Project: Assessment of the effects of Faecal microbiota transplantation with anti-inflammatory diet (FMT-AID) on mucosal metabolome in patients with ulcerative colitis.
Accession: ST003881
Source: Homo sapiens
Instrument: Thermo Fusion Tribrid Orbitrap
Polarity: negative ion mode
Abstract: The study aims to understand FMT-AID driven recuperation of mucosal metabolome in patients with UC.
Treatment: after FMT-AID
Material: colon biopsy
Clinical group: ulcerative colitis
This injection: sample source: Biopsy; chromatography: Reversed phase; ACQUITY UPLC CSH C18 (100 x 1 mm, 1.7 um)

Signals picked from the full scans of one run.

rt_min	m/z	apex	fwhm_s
0.96	310.979	1.7e4	11
0.96	145.051	1.7e4	11
0.96	254.902	1.6e4	11
0.96	336.888	1.5e4	9
0.96	408.956	1.5e4	9
0.99	118.948	1.4e5	25
0.99	294.999	1.2e5	33
0.99	396.888	9.6e4	14
0.99	476.958	6.4e4	17
0.99	388.065	5.5e4	14
0.99	459.068	5.3e4	37
0.99	319.811	5.0e4	16
0.99	303.817	4.8e4	14
0.99	365.817	4.1e4	12
0.99	394.991	3.4e4	12
0.99	194.928	2.9e4	7
0.99	358.948	2.9e4	19
0.99	549.063	2.5e4	14
0.99	460.963	2.2e4	16
0.99	382.031	2.0e4	21
0.99	558.941	1.8e4	9
0.99	349.822	1.5e4	7
1.02	274.025	1.2e5	7
1.02	298.911	1.1e5	25
1.02	238.977	1.0e5	7
1.02	174.840	8.5e4	11
1.02	222.982	8.0e4	9
1.02	143.970	7.4e4	14
1.02	333.027	6.9e4	10
1.02	80.976	5.2e4	19
1.02	763.193	4.9e4	16
1.02	350.042	4.4e4	7
1.02	305.814	3.1e4	16
1.02	211.806	2.9e4	12
1.02	175.036	2.5e4	10
1.02	176.837	2.4e4	26
1.02	266.989	2.1e4	26
1.05	252.973	1.1e5	9
1.05	214.996	9.7e4	12
1.05	133.031	8.2e4	11
1.05	71.014	8.1e4	14
1.05	133.017	7.7e4	11
1.05	701.192	7.5e4	10
1.05	159.011	7.0e4	14
1.05	304.115	5.9e4	9
1.05	146.962	4.6e4	25
1.05	190.973	4.5e4	26
1.05	290.011	4.4e4	16
1.05	247.094	4.1e4	14
1.05	221.903	3.7e4	14
1.05	287.822	3.4e4	14
1.05	343.052	3.3e4	11
1.05	236.979	3.1e4	12
1.05	167.837	2.7e4	21
1.05	402.092	2.4e4	7
1.05	703.189	2.4e4	7
1.05	232.940	2.3e4	9
1.05	289.819	2.2e4	7
1.05	199.874	2.2e4	21
1.05	380.893	2.1e4	19
1.05	169.834	1.9e4	12
1.05	284.843	1.6e4	30
1.08	192.034	1.2e5	7
1.08	257.879	8.6e4	11
1.08	244.023	6.5e4	7
1.08	259.876	5.6e4	11
1.08	357.071	5.2e4	7
1.08	326.065	4.3e4	16
1.08	173.057	3.2e4	12
1.08	282.916	2.8e4	21
1.08	267.012	2.4e4	7
1.08	236.910	1.8e4	18
1.08	208.867	1.7e4	39
1.11	274.105	1.4e5	9
1.11	332.110	8.2e4	5
1.11	116.035	7.6e4	32
1.11	133.011	7.5e4	7
1.11	211.001	1.9e4	26
1.14	152.012	1.6e5	16
1.14	123.009	1.2e5	39
1.14	187.109	1.2e5	7
1.14	134.047	1.2e5	7
1.14	164.836	1.1e5	14
1.14	276.900	9.9e4	14
1.14	281.020	8.6e4	19
1.14	250.996	7.3e4	5
1.14	420.022	6.9e4	9
1.14	79.019	6.0e4	5
1.14	116.072	5.9e4	9
1.14	314.874	4.3e4	19
1.14	229.083	4.3e4	9
1.14	312.877	4.1e4	14
1.14	133.018	3.8e4	12
1.14	248.980	3.7e4	12
1.14	168.006	3.5e4	14
1.14	279.004	3.4e4	23
1.14	195.806	3.2e4	21
1.14	152.032	3.0e4	12
1.14	327.060	2.9e4	9
1.14	109.029	2.6e4	14
1.14	158.847	2.5e4	14
1.14	95.014	2.2e4	14
1.14	199.810	2.0e4	16
1.14	222.842	2.0e4	26
1.14	89.033	1.9e4	11
1.14	182.022	1.4e4	34
1.17	391.065	2.5e4	35
1.17	168.944	1.6e4	14
1.17	230.944	1.4e4	23
1.20	152.996	1.2e5	37
1.20	245.810	1.0e5	21
1.20	200.934	9.6e4	44
1.20	197.813	2.9e4	28
1.20	197.777	2.8e4	37
1.20	184.939	2.3e4	14
1.20	239.821	2.1e4	21
1.20	156.866	1.9e4	30
1.20	320.893	1.3e4	28
1.20	151.874	1.2e4	12
1.20	224.840	1.2e4	11
1.23	300.040	1.0e5	44
1.23	171.006	9.6e4	35
1.23	157.863	4.1e4	39
1.23	154.869	3.0e4	32
1.23	241.758	2.9e4	26
1.23	271.827	2.8e4	21
1.23	273.824	2.6e4	18
1.23	255.999	2.0e4	11
1.23	362.987	1.8e4	26
1.23	239.760	1.6e4	23
1.23	303.002	1.6e4	9
1.23	200.904	1.6e4	12
1.23	140.012	1.5e4	48
1.23	182.923	1.4e4	41
1.26	209.994	9.0e4	14
1.26	201.017	1.9e4	9
1.26	243.755	1.9e4	26
1.26	366.057	1.7e4	7
1.26	164.839	1.7e4	37
1.26	197.815	1.7e4	46
1.26	251.863	1.4e4	7
1.26	331.034	1.2e4	11
1.29	114.024	7.6e4	12
1.29	271.994	6.9e4	14
1.29	125.001	6.5e4	14
1.29	307.048	4.6e4	16
1.29	160.030	4.0e4	12
1.29	217.883	3.5e4	12
1.29	211.991	3.1e4	14
1.29	256.997	2.8e4	55
1.29	126.998	2.2e4	11
1.29	243.968	2.2e4	7
1.29	173.026	2.2e4	16
1.29	298.963	1.9e4	25
1.29	386.086	1.6e4	18
1.29	297.919	1.3e4	18
1.29	96.922	1.3e4	9
1.29	297.005	1.2e4	16
1.29	168.991	1.1e4	25
1.31	208.954	4.4e4	16
1.31	212.887	2.4e4	27
1.31	211.894	2.2e4	16
1.31	310.979	1.8e4	16
1.31	194.987	1.8e4	7
1.31	210.951	1.6e4	21
1.31	169.899	1.6e4	9
1.31	122.894	1.5e4	46
1.31	333.895	1.4e4	16
1.31	428.058	1.4e4	9
1.31	249.866	1.4e4	9
1.31	199.043	1.3e4	19
1.31	260.925	1.2e4	9
1.34	89.026	5.4e4	11
1.34	223.832	5.4e4	26
1.34	89.015	5.3e4	14
1.34	318.997	3.7e4	28
1.34	275.890	2.2e4	19
1.34	254.902	1.7e4	11
1.34	416.974	1.6e4	18
1.34	308.011	1.2e4	7
1.37	156.925	1.1e5	40
1.37	221.835	8.3e4	26
1.37	233.008	3.4e4	9
1.37	216.899	3.3e4	33
1.37	274.887	2.6e4	19
1.37	298.018	2.1e4	33
1.37	184.986	1.8e4	151
1.37	394.992	1.7e4	18
1.37	448.086	1.7e4	23
1.37	136.918	1.6e4	25
1.37	244.023	1.4e4	7
1.37	274.042	1.3e4	11
1.37	160.066	1.2e4	192
1.40	314.906	1.4e5	14
1.40	198.918	5.9e4	25
1.40	412.883	5.3e4	11
1.40	159.965	5.3e4	18
1.40	454.977	5.2e4	12
1.40	252.905	4.5e4	23
1.40	261.805	4.0e4	44
1.40	268.870	3.4e4	23
1.40	166.018	3.3e4	60
1.40	336.888	2.8e4	14
1.40	381.812	2.7e4	14
1.40	359.880	2.1e4	30
1.40	330.871	2.0e4	11
1.40	96.972	2.0e4	12
1.40	82.954	1.9e4	32
1.40	133.992	1.4e4	30
1.40	172.986	1.4e4	11
1.40	283.835	1.3e4	7
1.40	218.896	1.0e4	14
1.43	259.808	1.3e5	46
1.43	257.811	1.3e5	46
1.43	378.982	6.2e4	46
1.43	96.971	3.6e4	11
1.43	206.870	2.8e4	37
1.43	133.051	2.7e4	50
1.43	356.991	2.4e4	46
1.43	96.980	2.3e4	12
1.43	194.952	1.3e4	11
1.43	312.026	1.3e4	11
1.43	188.866	1.2e4	12
1.43	122.966	1.2e4	7
1.43	154.990	1.1e4	41
1.43	168.981	9.6e3	9
1.46	164.957	6.3e4	18
1.46	216.919	2.7e4	25
1.46	181.947	2.1e4	21
1.46	241.892	1.9e4	14
1.46	259.031	1.7e4	18
1.46	159.939	1.2e4	12
1.46	319.044	1.2e4	9
1.46	259.070	1.0e4	11
1.49	316.981	5.7e4	46
1.49	208.983	5.0e4	23
1.49	231.863	2.6e4	18
1.49	272.018	2.2e4	11
1.49	361.876	2.0e4	34
1.49	126.905	1.9e4	41
1.49	239.913	1.8e4	16
1.49	294.000	1.7e4	9
1.49	215.067	1.2e4	7
1.49	161.914	1.1e4	7
1.52	146.983	1.1e5	11
1.52	157.012	5.5e4	11
1.52	322.115	3.0e4	30
1.52	114.020	2.1e4	20
1.52	318.978	1.9e4	42
1.52	456.072	1.8e4	16
1.52	270.954	1.7e4	14
1.52	323.048	1.6e4	28
1.52	273.966	1.4e4	12
1.52	179.842	1.3e4	35
1.52	613.141	1.2e4	20
1.55	197.803	3.7e4	12
1.55	223.918	3.6e4	11
1.55	148.980	3.4e4	11
1.55	218.982	3.1e4	11
1.55	89.034	2.6e4	27
1.55	233.947	2.3e4	9
1.55	232.000	2.1e4	37
1.55	156.963	1.9e4	92
1.55	327.010	1.9e4	12
1.55	258.893	1.1e4	14
1.58	159.030	1.4e4	43
1.58	204.989	1.2e4	7
1.58	282.916	9.8e3	11
1.61	197.803	4.2e4	20
1.61	90.994	2.6e4	49
1.61	148.962	2.3e4	11
1.61	199.800	2.0e4	23
1.61	261.073	1.4e4	16
1.61	199.774	1.2e4	28
1.64	225.897	7.5e4	35
1.64	162.957	5.0e4	14
1.64	140.930	4.0e4	20
1.64	166.924	3.7e4	34
1.64	346.056	2.9e4	20
1.64	184.939	2.6e4	14
1.64	195.807	2.6e4	12
1.64	227.894	2.5e4	35
1.64	166.099	1.9e4	12
1.64	80.976	1.6e4	7
1.64	303.002	1.5e4	14
1.64	210.933	1.3e4	9
1.64	192.967	1.3e4	12
1.64	121.944	1.1e4	21
1.64	150.023	1.1e4	28
1.64	165.952	9.7e3	7
1.67	183.016	1.6e5	20
1.67	138.933	1.2e5	18
1.67	335.050	4.8e4	9
1.67	195.806	3.6e4	32
1.67	197.839	2.8e4	53
1.67	249.003	2.7e4	12
1.67	266.947	2.7e4	14
1.67	135.027	2.5e4	14
1.67	200.904	2.4e4	16
1.67	264.989	2.0e4	12
1.67	346.126	2.0e4	12
1.67	367.066	1.6e4	16
1.67	200.924	1.4e4	12
1.67	270.985	1.3e4	7
1.67	321.015	1.2e4	12
1.67	156.991	1.1e4	14
1.67	172.871	1.1e4	11
1.67	181.918	1.1e4	18
1.67	138.056	9.8e3	32
1.70	224.980	4.9e4	12
1.70	222.830	3.3e4	28
1.70	217.083	2.4e4	16
1.70	311.038	2.2e4	30
1.70	168.018	1.9e4	11
1.70	202.998	1.9e4	9
1.70	226.977	1.6e4	12
1.70	163.061	1.6e4	25
1.70	190.875	1.5e4	14
1.70	219.863	1.5e4	30
1.70	156.030	1.2e4	18
1.70	170.941	1.1e4	11
1.73	154.898	1.2e5	18
1.73	238.049	4.1e4	16
1.73	197.814	4.0e4	37
1.73	195.817	3.7e4	34
1.73	224.827	3.1e4	30
1.73	177.845	3.1e4	32
1.73	197.777	2.5e4	32
1.73	135.048	2.3e4	27
1.73	195.780	2.2e4	55
1.73	185.057	1.6e4	9
1.73	240.046	1.1e4	9
1.73	146.962	1.1e4	11
1.73	222.886	9.7e3	20
1.76	135.034	4.7e4	11
1.76	217.013	4.5e4	16
1.76	164.839	3.1e4	14
1.76	146.867	3.0e4	14
1.76	168.944	2.8e4	18
1.76	195.816	2.4e4	28
1.76	210.945	2.0e4	27
1.76	324.168	1.4e4	14
1.76	165.844	1.4e4	21
1.76	296.954	1.3e4	11
1.76	294.029	1.3e4	48
1.76	166.835	1.3e4	18
1.76	226.824	1.1e4	23
1.79	94.925	1.5e5	18
1.79	215.869	1.3e5	32
1.79	196.811	1.1e5	57
1.79	164.927	1.1e5	34
1.79	136.028	9.9e4	14
1.79	288.923	7.8e4	14
1.79	156.896	7.1e4	20
1.79	181.037	6.2e4	14
1.79	92.025	6.0e4	14
1.79	250.949	5.5e4	14
1.79	125.873	4.9e4	35
1.79	161.850	4.3e4	27
1.79	162.842	3.8e4	16
1.79	203.104	3.4e4	16
1.79	144.870	3.3e4	14
1.79	154.919	3.2e4	23
1.79	119.947	3.0e4	34
1.79	234.957	2.9e4	12
1.79	179.842	2.6e4	21
1.79	187.874	2.2e4	23
1.79	135.902	2.1e4	48
1.79	150.887	2.0e4	18
1.79	152.884	1.8e4	18
1.79	199.801	1.6e4	14
1.79	247.024	1.5e4	11
1.79	422.963	1.5e4	48
1.79	189.871	1.3e4	27
1.79	295.873	1.3e4	7
1.79	248.078	1.3e4	18
1.79	312.919	1.2e4	11
1.79	172.005	1.1e4	7
1.79	158.893	1.1e4	14
1.79	148.864	1.1e4	7
1.79	201.871	9.9e3	23
1.82	198.808	1.3e5	57
1.82	286.925	8.5e4	14
1.82	217.866	7.1e4	32
1.82	135.034	5.9e4	7
1.82	192.990	5.2e4	19
1.82	203.844	3.6e4	28
1.82	252.946	3.4e4	16
1.82	211.049	3.0e4	25
1.82	290.920	2.6e4	14
1.82	317.882	2.5e4	16
1.82	96.922	2.5e4	18
1.82	174.887	2.2e4	34
1.82	195.841	2.2e4	53
1.82	211.831	1.7e4	30
1.82	224.957	1.7e4	34
1.82	194.987	1.7e4	23
1.82	260.978	1.5e4	25
1.82	170.871	1.3e4	27
1.82	159.860	1.3e4	48
